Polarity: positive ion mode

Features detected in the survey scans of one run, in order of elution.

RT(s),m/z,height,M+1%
920,541.172,5.3e1,-
920,534.468,4.5e1,-
920,610.580,3.9e1,-
920,648.590,3.8e1,-
920,138.981,3.0e1,-
920,314.269,2.9e1,-
920,631.556,2.5e1,-
920,167.988,1.9e1,-
921,186.976,5.6e1,-
921,145.958,4.9e1,-
921,520.447,4.1e1,-
921,672.584,3.1e1,-
921,575.485,2.4e1,-
921,156.987,1.9e1,-
921,427.278,6.4e1,-
921,632.557,3.6e1,-
921,505.225,2.6e1,-
921,472.308,2.2e1,-
921,467.253,2.1e1,-
922,594.539,5.1e1,-
922,624.581,4.2e1,-
922,496.445,4.0e1,-
922,546.466,3.2e1,-
922,688.618,2.8e1,-
922,593.533,2.6e1,-
922,498.459,2.6e1,-
922,544.459,2.0e1,-
922,663.611,1.9e1,-
922,538.493,6.8e1,-
922,496.458,3.7e1,-
922,589.502,3.0e1,-
922,642.544,2.5e1,-
922,542.527,2.4e1,-
922,587.474,1.1e1,-
923,510.468,5.0e1,-
923,618.540,4.4e1,-
923,142.991,4.3e1,-
923,676.619,2.9e1,-
923,535.471,2.4e1,-
923,101.076,6.1e1,-
923,383.254,4.6e1,-
923,604.535,4.6e1,-
923,622.570,4.2e1,-
923,558.460,2.1e1,-
923,124.968,1.6e1,-
923,302.959,1.4e1,-
923,102.130,1.2e1,-
923,183.965,1.1e1,-
924,536.479,5.8e1,55
924,620.560,5.3e1,-
924,568.549,4.7e1,-
924,512.480,4.4e1,-
924,539.504,2.8e1,-
924,627.558,1.5e1,-
924,571.426,1.3e1,-
924,149.030,1.1e1,-
924,578.520,6.0e1,-
924,186.980,5.6e1,-
924,453.757,3.2e1,-
924,674.612,3.2e1,-
924,514.495,2.6e1,-
924,633.561,2.3e1,-
924,573.468,2.1e1,-
924,744.481,1.6e1,-
925,635.578,3.0e1,-
925,313.897,1.5e1,-
925,245.872,3.6e1,-
925,614.519,2.8e1,-
925,117.964,2.1e1,-
925,714.608,1.7e1,-
926,616.533,4.5e1,-
926,369.276,3.1e1,-
926,569.540,3.0e1,-
926,667.662,1.2e1,-
926,596.570,5.0e1,-
926,531.240,3.0e1,-
926,284.904,3.0e1,-
926,581.542,3.0e1,-
926,631.566,2.1e1,-
926,710.608,1.7e1,-
927,524.480,7.2e1,-
927,636.595,5.0e1,-
927,100.960,2.9e1,-
927,690.628,2.7e1,-
927,611.575,2.2e1,-
927,765.399,1.5e1,-
927,486.478,1.4e1,-
927,649.592,3.2e1,-
927,609.576,3.1e1,-
927,572.473,3.0e1,-
927,482.437,2.9e1,45
927,561.472,2.3e1,-
927,103.964,2.2e1,-
927,689.606,2.0e1,-
928,593.528,3.7e1,-
928,520.453,3.5e1,-
928,591.515,2.8e1,-
928,645.556,2.6e1,-
928,102.512,1.2e1,-
928,622.589,5.7e1,-
